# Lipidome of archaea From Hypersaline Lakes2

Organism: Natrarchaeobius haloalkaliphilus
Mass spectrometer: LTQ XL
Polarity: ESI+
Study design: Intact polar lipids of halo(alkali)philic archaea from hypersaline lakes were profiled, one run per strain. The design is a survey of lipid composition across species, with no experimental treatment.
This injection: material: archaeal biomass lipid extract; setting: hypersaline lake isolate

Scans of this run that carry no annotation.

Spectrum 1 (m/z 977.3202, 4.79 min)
233.132 999
291.298 827
329.051 515
357.844 413
407.389 471
425.488 350
465.046 385
523.380 419
598.588 355
619.061 397
658.569 388
714.689 564
716.680 344
772.636 523
774.615 387
830.512 437
888.747 388
975.078 345

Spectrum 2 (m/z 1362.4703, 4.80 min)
357.948 98
407.130 123
648.133 115
714.676 114
770.770 96
828.899 98
830.979 110
888.792 99
909.115 106
1022.877 145
1080.685 131
1121.055 123
1138.679 188
1196.844 150
1254.964 105
1313.168 102
1314.182 108
1360.054 999

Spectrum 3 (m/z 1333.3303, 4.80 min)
349.271 676
465.156 627
540.495 728
560.961 713
599.492 624
614.731 625
619.271 696
674.729 771
734.910 906
790.849 652
793.292 621
848.792 790
909.307 651
964.825 763
1022.826 999
1023.956 665
1196.873 900
1295.833 614

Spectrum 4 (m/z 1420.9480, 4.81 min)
483.459 78
522.850 64
590.736 70
648.086 60
673.676 67
731.688 70
790.638 90
828.667 73
830.579 73
906.844 56
938.270 86
1006.416 58
1179.851 58
1237.705 58
1371.030 70
1384.001 74
1418.153 999
1419.157 455

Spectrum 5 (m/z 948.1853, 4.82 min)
233.096 999
262.029 396
291.146 895
299.899 393
349.199 425
407.290 497
416.062 310
465.310 460
523.589 344
598.529 332
714.697 343
716.648 355
772.593 407
774.654 336
830.667 334
929.658 762
930.589 401
931.507 320

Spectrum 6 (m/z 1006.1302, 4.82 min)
233.108 999
291.137 732
349.094 479
407.137 590
540.531 373
656.664 470
672.668 339
714.529 547
716.740 432
730.537 429
772.721 362
774.640 461
830.573 472
832.735 358
888.725 478
890.632 513
987.687 854
988.678 485

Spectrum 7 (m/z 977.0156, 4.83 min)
233.165 999
261.918 421
291.134 853
349.343 513
357.955 375
407.206 628
465.252 476
540.536 472
598.522 364
656.605 409
714.475 462
716.678 367
772.570 474
774.619 430
830.638 555
888.741 449
939.373 469
946.700 416

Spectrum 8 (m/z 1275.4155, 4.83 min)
291.152 859
328.669 706
349.427 784
406.913 861
415.835 671
465.154 949
503.225 999
523.404 795
677.011 707
790.725 683
880.066 655
904.574 745
964.902 666
967.487 960
1022.820 779
1238.122 687
1254.159 648
1273.375 907

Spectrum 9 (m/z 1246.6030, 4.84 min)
357.869 168
483.505 166
503.117 251
523.300 215
532.066 213
560.949 168
581.454 171
590.049 172
598.598 170
676.871 224
705.793 211
732.501 210
763.959 180
793.739 221
848.763 180
946.896 169
965.803 167
1243.921 999

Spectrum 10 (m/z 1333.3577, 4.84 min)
299.883 570
349.024 999
407.127 597
444.941 660
482.480 593
590.191 658
598.623 558
672.450 631
677.002 672
790.417 813
830.702 578
848.698 873
908.799 628
964.825 675
1136.885 598
1138.664 748
1255.039 631
1330.926 600

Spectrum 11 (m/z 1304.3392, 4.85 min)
291.045 223
349.263 182
444.850 238
465.313 155
502.992 156
540.439 211
672.537 178
714.848 186
793.750 183
907.022 163
909.182 166
964.874 270
1022.706 274
1081.048 149
1138.989 196
1139.949 159
1196.974 181
1302.125 999

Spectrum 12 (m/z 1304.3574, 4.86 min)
357.967 166
482.447 175
614.598 169
672.594 236
674.653 229
714.820 181
788.794 266
790.852 194
888.731 223
904.699 222
909.118 248
964.874 203
967.368 165
1022.842 170
1080.997 186
1138.788 232
1196.962 211
1302.219 999

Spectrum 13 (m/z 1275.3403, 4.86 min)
407.310 676
444.907 785
465.202 616
473.950 559
503.092 705
523.195 554
532.123 689
561.279 999
614.653 650
672.694 548
730.630 515
734.945 513
788.669 653
848.686 586
851.184 606
1078.792 746
1237.375 966
1255.011 512

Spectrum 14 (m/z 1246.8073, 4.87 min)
291.231 999
349.114 551
386.850 507
444.747 642
465.180 647
502.798 505
523.089 804
561.478 519
730.731 865
788.771 540
793.286 555
848.690 562
851.241 508
906.793 550
909.822 534
1020.873 489
1243.990 777
1244.919 874

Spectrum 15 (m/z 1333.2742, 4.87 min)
291.155 647
407.342 786
465.238 735
540.551 720
656.748 694
674.660 771
730.783 723
735.303 703
788.709 742
851.126 659
888.684 861
906.885 685
964.767 980
1022.865 958
1138.962 999
1196.869 619
1254.943 619
1313.022 842

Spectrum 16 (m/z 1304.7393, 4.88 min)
415.866 251
444.760 197
474.038 233
540.626 297
561.345 305
732.725 221
764.379 204
773.596 182
788.642 305
790.647 226
848.503 215
851.091 188
880.442 365
1022.786 233
1080.859 183
1255.094 245
1302.060 999
1303.093 392

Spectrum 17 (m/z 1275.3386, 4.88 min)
291.278 732
465.241 779
473.998 730
531.927 574
540.583 674
590.423 543
619.241 676
706.574 661
730.565 669
764.220 738
847.877 543
848.745 635
888.809 999
964.969 517
1022.914 663
1023.850 535
1083.267 598
1196.906 689

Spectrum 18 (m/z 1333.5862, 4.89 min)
291.162 483
349.088 565
407.265 677
465.410 494
523.119 589
531.904 574
560.935 999
598.595 714
619.047 651
732.720 551
846.783 562
909.854 541
946.541 518
1022.888 507
1080.844 515
1138.952 883
1196.878 543
1331.935 661

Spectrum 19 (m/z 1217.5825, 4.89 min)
291.075 662
328.650 443
357.790 640
465.277 656
473.926 612
483.484 448
503.209 999
531.818 478
560.971 439
590.017 470
619.190 523
730.540 435
732.777 547
788.634 460
793.704 477
848.804 452
906.735 555
964.780 527

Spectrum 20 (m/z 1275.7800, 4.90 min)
291.230 813
425.386 578
523.217 717
540.574 909
590.239 789
598.661 669
672.602 706
714.769 823
730.683 804
788.712 999
790.693 588
822.062 694
846.723 739
851.170 627
904.552 623
964.742 597
1080.933 579
1121.569 651

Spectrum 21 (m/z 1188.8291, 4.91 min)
291.124 397
328.724 296
349.054 364
386.944 285
407.277 227
444.990 326
465.103 368
503.060 347
532.122 437
540.559 233
561.042 271
619.359 294
676.975 454
730.599 245
732.756 267
764.298 251
1185.980 999
1186.966 310

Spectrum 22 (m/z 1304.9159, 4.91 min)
291.281 557
349.220 454
406.955 400
444.899 476
532.349 434
561.239 424
581.057 474
590.107 545
672.688 382
674.597 392
677.081 438
906.588 397
964.781 422
1022.858 457
1080.900 431
1081.738 423
1302.011 727
1303.155 999

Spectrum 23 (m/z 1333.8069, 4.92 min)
291.124 741
349.048 806
531.785 691
540.545 615
614.587 737
619.108 732
672.704 676
706.509 893
788.541 771
851.931 617
904.894 619
906.770 791
964.939 701
1022.911 959
1080.898 662
1082.096 803
1138.977 999
1332.174 778

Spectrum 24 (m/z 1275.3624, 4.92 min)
291.342 999
299.765 745
349.009 735
407.225 955
444.969 650
474.067 797
523.190 705
590.004 893
674.534 621
706.129 682
730.703 661
790.622 681
848.702 656
906.700 946
946.932 670
964.887 785
1022.896 849
1080.798 659

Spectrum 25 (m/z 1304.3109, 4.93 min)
367.333 156
407.249 275
473.931 183
523.341 156
589.991 296
598.610 186
614.551 164
618.797 155
730.803 243
732.573 194
772.661 153
848.686 206
906.793 163
1022.713 287
1023.830 223
1080.790 195
1138.916 215
1302.083 999

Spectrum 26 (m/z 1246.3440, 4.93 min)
291.334 270
349.142 440
444.816 301
474.184 312
498.547 367
502.927 324
523.355 482
561.294 451
590.059 666
788.683 271
793.112 328
846.943 302
850.770 264
904.779 295
906.669 278
1022.923 271
1081.003 274
1244.015 999

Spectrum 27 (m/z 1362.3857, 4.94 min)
598.595 87
616.505 80
672.569 78
674.660 77
772.652 106
790.798 124
848.738 77
888.784 88
904.839 87
906.764 160
946.802 82
1022.686 157
1080.922 124
1138.899 102
1197.070 105
1312.973 95
1359.529 136
1360.144 999

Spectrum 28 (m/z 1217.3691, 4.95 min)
270.744 582
291.251 688
328.802 541
349.204 859
386.707 999
407.217 549
465.264 715
532.045 790
590.291 531
598.650 511
790.340 577
793.079 650
848.781 544
904.838 580
905.851 560
964.888 543
1024.021 569
1138.974 509

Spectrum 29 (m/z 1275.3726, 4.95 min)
291.214 536
328.736 849
581.462 459
614.501 497
648.049 507
730.676 862
734.991 497
788.626 577
790.646 586
822.103 425
851.159 565
904.801 429
906.860 733
966.890 999
1023.026 543
1196.866 429
1197.926 433
1255.265 636

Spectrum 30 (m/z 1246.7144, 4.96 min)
291.288 509
349.139 799
444.840 527
502.809 629
532.113 540
560.857 493
598.705 510
614.655 508
706.234 904
730.632 845
790.566 606
846.666 635
880.391 818
906.884 585
1080.898 516
1197.003 500
1244.058 545
1245.029 999

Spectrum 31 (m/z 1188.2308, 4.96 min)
291.016 813
328.892 379
386.793 548
416.035 634
465.186 507
474.003 437
503.107 444
523.185 378
532.162 485
556.592 382
590.131 377
619.161 539
648.181 430
730.643 466
788.655 522
846.631 517
1184.951 801
1185.940 999

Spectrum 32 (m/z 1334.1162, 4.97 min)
349.353 895
357.225 574
407.181 582
498.493 631
523.286 940
540.546 801
676.915 660
714.430 607
788.743 605
790.613 999
880.490 941
888.596 660
964.841 896
1004.460 602
1005.536 619
1196.944 632
1236.873 629
1255.943 593

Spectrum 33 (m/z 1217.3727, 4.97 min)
291.207 859
473.816 783
523.221 708
531.905 999
540.480 903
561.084 901
590.053 880
598.439 913
614.469 872
619.324 733
647.746 671
677.291 892
730.728 968
732.577 719
772.602 813
888.912 792
964.691 838
1022.770 752

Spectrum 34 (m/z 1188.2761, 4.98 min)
349.387 498
386.708 577
444.781 534
465.212 643
502.883 523
523.331 654
561.018 608
656.738 466
672.569 645
674.602 474
714.659 591
732.702 527
790.787 493
821.945 481
848.724 523
851.155 544
1184.958 554
1185.867 999

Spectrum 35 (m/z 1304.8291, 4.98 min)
270.845 219
291.297 237
349.142 230
474.170 211
523.237 273
618.851 241
656.748 209
705.870 317
790.617 245
846.800 231
888.751 246
906.781 223
964.874 223
1022.445 284
1080.875 362
1138.959 274
1302.148 999
1303.121 663

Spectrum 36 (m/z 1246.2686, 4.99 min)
349.140 214
407.111 304
416.041 278
531.866 213
540.460 207
556.580 254
590.065 241
714.749 251
734.802 228
846.614 210
848.761 256
888.829 230
904.621 232
906.930 234
964.820 423
996.810 325
1080.836 250
1244.126 999

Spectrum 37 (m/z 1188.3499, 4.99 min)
291.015 999
299.817 703
386.910 753
407.196 876
415.981 639
445.025 778
465.294 691
474.083 589
503.083 784
561.071 587
614.562 622
618.912 659
677.087 887
848.640 714
906.738 718
964.851 576
1185.139 661
1185.988 893

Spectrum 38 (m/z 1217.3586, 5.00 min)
291.313 530
349.116 840
444.915 641
465.476 770
503.113 790
523.256 828
531.895 581
561.221 999
590.013 582
619.293 562
648.314 785
656.771 634
676.934 649
790.810 571
906.871 638
964.802 739
1080.897 610
1138.911 572

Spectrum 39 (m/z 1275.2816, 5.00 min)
291.302 749
349.298 646
407.148 840
498.653 655
619.099 999
730.705 735
732.763 844
735.298 667
773.814 649
790.370 707
793.227 800
848.690 854
850.925 773
888.799 648
904.670 711
906.835 901
908.934 673
964.853 821

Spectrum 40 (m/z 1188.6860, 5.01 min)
291.084 951
407.199 526
445.028 510
473.900 733
502.912 556
561.152 806
614.546 741
648.030 600
677.045 877
706.266 643
732.764 524
906.666 744
907.863 515
909.314 524
964.777 822
965.826 494
1185.987 999
1187.028 542

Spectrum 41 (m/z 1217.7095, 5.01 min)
291.192 999
387.014 711
416.079 791
425.474 665
473.929 888
503.123 966
523.446 846
532.073 996
589.860 660
599.612 786
614.645 697
676.990 671
730.559 895
846.735 830
906.869 895
962.731 787
1080.948 670
1139.034 711

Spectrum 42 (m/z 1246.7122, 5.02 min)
270.949 496
291.189 898
328.653 504
349.013 892
357.671 610
407.103 497
474.188 551
523.310 578
589.890 555
677.841 479
732.715 553
788.604 577
790.690 663
793.046 488
906.775 499
1080.849 584
1243.883 637
1245.077 999

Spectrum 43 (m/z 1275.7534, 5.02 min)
290.984 788
328.893 961
349.185 999
474.083 825
503.188 681
614.688 776
618.995 605
656.580 675
714.791 873
732.625 734
788.781 629
790.609 726
793.260 757
846.669 773
848.699 884
906.886 738
1022.885 777
1274.071 660

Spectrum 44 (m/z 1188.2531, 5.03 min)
291.146 634
328.700 326
349.167 384
387.086 441
407.101 434
445.002 613
503.249 480
531.754 384
589.953 403
648.074 628
677.109 304
732.756 350
790.624 391
793.275 369
848.699 334
906.706 304
964.846 314
1185.837 999

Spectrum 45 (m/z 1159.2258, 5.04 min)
233.173 402
291.080 446
299.695 448
349.211 999
407.314 578
465.364 599
473.948 397
523.418 472
589.713 513
647.945 611
676.977 393
705.967 451
714.844 528
730.642 471
732.682 460
790.651 521
848.686 513
1020.890 407

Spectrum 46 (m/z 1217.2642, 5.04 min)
291.325 999
328.696 850
349.218 614
386.923 763
445.092 752
503.078 645
523.237 673
531.881 781
590.184 904
614.567 629
619.065 719
672.596 646
732.712 797
735.251 666
788.695 864
906.836 667
964.929 852
1022.851 865

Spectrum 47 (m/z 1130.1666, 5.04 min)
233.181 558
291.233 598
349.282 492
407.388 443
416.101 680
444.977 999
465.357 487
503.585 394
532.023 435
619.219 498
672.532 622
730.696 561
732.586 539
790.650 481
846.671 398
906.797 453
1022.962 410
1127.937 647

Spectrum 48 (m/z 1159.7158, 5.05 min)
233.166 991
290.951 821
328.656 945
407.260 999
444.924 920
465.402 773
473.819 690
523.220 934
531.813 660
540.567 751
589.976 775
614.490 723
672.520 669
732.694 669
788.577 838
790.588 743
791.884 656
906.670 701

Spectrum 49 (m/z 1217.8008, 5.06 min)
291.121 999
349.160 784
357.732 605
386.935 575
444.919 661
474.067 412
532.125 472
556.446 464
561.103 946
656.707 651
730.537 477
735.292 436
788.734 488
846.756 505
906.869 424
946.815 426
964.085 467
1139.039 546

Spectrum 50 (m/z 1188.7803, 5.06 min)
291.123 999
349.069 788
407.378 512
415.784 700
561.045 607
589.976 890
614.511 545
672.463 613
676.916 656
732.533 578
735.091 623
790.684 601
792.828 573
822.195 554
848.707 625
906.889 576
1185.943 875
1186.885 697

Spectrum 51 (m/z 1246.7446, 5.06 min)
328.270 327
349.282 413
444.850 390
465.302 479
523.200 360
531.961 514
614.650 429
619.557 312
676.935 452
764.728 324
788.766 349
821.985 294
848.835 346
851.180 300
906.800 597
964.852 355
1080.915 379
1245.033 999

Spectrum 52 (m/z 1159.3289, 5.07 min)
233.077 948
270.738 645
291.140 821
386.962 664
425.347 662
445.050 895
465.295 834
474.106 993
482.549 716
532.070 950
561.220 839
648.121 675
672.654 751
735.191 826
790.754 999
848.872 884
907.808 713
1138.926 759

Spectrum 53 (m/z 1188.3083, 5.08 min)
291.186 686
299.803 498
328.708 539
349.292 406
357.742 448
386.726 511
416.064 405
444.972 430
465.246 505
474.048 542
502.759 421
561.272 608
614.491 407
619.086 410
788.601 394
848.783 433
964.846 461
1186.032 999

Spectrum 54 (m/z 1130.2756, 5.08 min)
233.108 999
291.040 899
349.050 942
357.899 720
407.188 555
445.123 490
503.148 566
532.087 790
560.919 790
589.945 896
614.588 663
672.687 829
674.737 490
730.750 629
764.328 523
793.012 476
962.745 474
1127.870 844

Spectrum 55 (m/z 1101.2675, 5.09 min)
233.095 859
270.841 708
291.135 893
299.746 789
328.811 999
349.219 747
407.435 530
415.957 706
445.023 530
473.900 626
503.100 783
532.210 812
589.860 797
677.072 620
730.490 573
764.049 554
792.932 558
846.603 520

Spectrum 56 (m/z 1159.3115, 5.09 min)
233.095 627
291.247 638
329.110 436
357.782 566
407.170 637
416.057 444
425.416 480
445.099 685
465.307 725
473.972 839
503.082 999
599.509 459
618.850 454
648.399 682
677.082 647
730.704 670
772.726 538
851.100 771

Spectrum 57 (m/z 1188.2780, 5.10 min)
291.229 510
319.958 287
328.402 354
349.065 421
357.803 424
386.756 350
407.262 490
465.299 436
482.521 338
561.040 333
589.909 368
672.539 400
714.709 367
788.832 337
790.749 472
904.837 301
906.877 405
1185.990 999

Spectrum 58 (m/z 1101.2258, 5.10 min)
233.190 999
291.247 914
349.155 794
407.163 620
415.894 585
444.947 578
503.510 544
560.834 793
616.571 579
672.641 488
732.610 622
735.069 830
788.762 499
790.835 711
821.835 555
846.720 487
848.610 574
880.326 492

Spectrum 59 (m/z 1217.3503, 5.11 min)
328.729 579
349.186 999
465.405 514
482.551 511
503.075 541
522.866 539
590.167 581
614.702 612
672.615 461
674.701 540
732.655 681
772.586 562
788.790 492
790.708 880
904.838 489
964.943 677
1080.688 486
1198.156 468

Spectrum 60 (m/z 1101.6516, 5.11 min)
233.164 997
270.749 818
291.164 808
299.697 985
328.834 667
386.884 891
415.901 675
444.969 691
503.220 787
532.105 724
590.058 999
672.539 768
676.767 649
732.681 583
788.680 781
790.761 566
850.933 662
967.439 566

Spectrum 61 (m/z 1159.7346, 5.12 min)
291.208 999
349.156 716
415.771 471
444.733 560
465.413 599
474.075 670
523.317 574
531.901 501
589.681 554
598.713 804
614.387 475
619.241 581
674.581 478
705.909 532
731.714 539
793.226 602
822.407 584
1121.908 524

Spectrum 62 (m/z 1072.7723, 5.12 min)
233.097 799
291.241 739
299.802 771
328.691 502
348.987 504
357.675 708
386.839 661
407.270 540
445.013 542
474.015 999
532.145 624
590.016 537
619.071 569
647.984 489
677.036 455
706.262 632
822.174 446
1069.915 858

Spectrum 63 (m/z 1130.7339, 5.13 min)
233.210 670
270.717 646
299.839 534
328.721 520
357.931 419
483.503 397
531.790 729
648.225 786
672.710 399
677.186 908
706.058 635
764.305 491
792.973 528
822.328 477
851.072 633
904.745 377
1127.853 999
1128.886 575

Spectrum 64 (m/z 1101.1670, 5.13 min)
291.227 862
328.658 999
349.069 827
357.726 696
407.321 595
465.262 864
483.436 577
558.641 592
590.095 944
618.726 601
648.232 646
656.704 613
706.431 643
732.485 577
735.194 796
793.018 603
822.055 632
851.593 595

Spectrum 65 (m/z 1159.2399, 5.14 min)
233.240 999
291.229 747
299.676 708
328.805 644
357.681 652
386.872 556
465.198 742
474.087 751
502.987 879
532.226 655
561.182 612
590.002 706
619.271 796
674.759 652
706.213 607
848.737 574
849.774 576
850.970 576

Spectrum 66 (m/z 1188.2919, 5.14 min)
291.219 441
299.936 196
349.225 197
406.993 200
416.135 169
444.861 179
502.802 391
561.099 288
590.171 199
614.365 161
648.339 165
672.545 187
706.127 260
735.254 222
790.695 179
906.750 216
1023.902 166
1185.826 999

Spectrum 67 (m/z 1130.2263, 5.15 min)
233.063 544
262.143 342
291.264 336
407.009 510
415.992 407
444.920 364
540.510 322
561.043 501
590.084 360
614.628 361
619.039 402
672.552 447
674.754 326
676.983 450
730.682 381
763.903 375
790.810 378
1127.884 999

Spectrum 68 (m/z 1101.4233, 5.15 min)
233.170 999
291.191 683
328.895 789
357.857 705
386.893 498
407.380 576
416.017 444
425.466 438
444.836 503
465.298 566
473.894 433
503.120 566
523.259 560
656.459 516
677.125 493
730.665 445
735.022 455
822.143 511

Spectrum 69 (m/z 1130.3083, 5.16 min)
233.087 398
291.145 529
299.736 455
328.736 288
386.812 292
407.154 375
445.332 347
465.053 275
473.920 358
503.179 289
531.967 300
561.161 306
619.149 395
648.187 368
730.721 291
848.816 271
1022.845 341
1127.946 999

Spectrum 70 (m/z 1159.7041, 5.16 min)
233.225 634
270.828 780
291.332 999
299.689 757
349.332 695
357.722 713
415.817 675
444.795 701
465.331 879
531.771 598
540.545 594
560.880 692
619.043 894
656.625 560
672.637 599
677.101 634
732.574 631
1022.882 791

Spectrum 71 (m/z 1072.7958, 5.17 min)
233.080 999
291.058 921
349.176 727
357.924 631
386.808 571
407.180 787
415.898 628
465.416 560
532.004 557
541.468 398
556.482 403
561.055 616
590.088 534
619.163 439
677.093 764
790.795 455
1069.878 701
1070.932 452

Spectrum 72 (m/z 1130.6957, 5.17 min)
291.145 643
349.097 430
386.661 561
415.918 631
465.247 599
474.073 450
503.121 397
523.399 384
532.297 560
590.054 427
618.753 433
648.127 522
672.662 438
674.594 402
677.289 500
906.700 389
1127.882 999
1128.961 994

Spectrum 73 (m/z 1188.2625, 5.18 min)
291.107 318
349.248 218
415.956 209
424.448 167
465.421 186
503.050 180
532.063 192
614.685 178
730.664 177
735.056 218
764.166 175
790.698 225
793.225 187
846.762 229
848.770 209
1138.963 173
1185.210 185
1185.927 999

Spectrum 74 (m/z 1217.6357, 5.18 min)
291.282 809
349.257 999
357.683 623
415.694 593
444.865 671
474.063 810
502.988 962
531.857 676
589.845 813
598.638 566
674.476 616
730.533 726
788.602 694
790.631 599
846.651 670
906.792 521
1022.694 522
1080.784 612
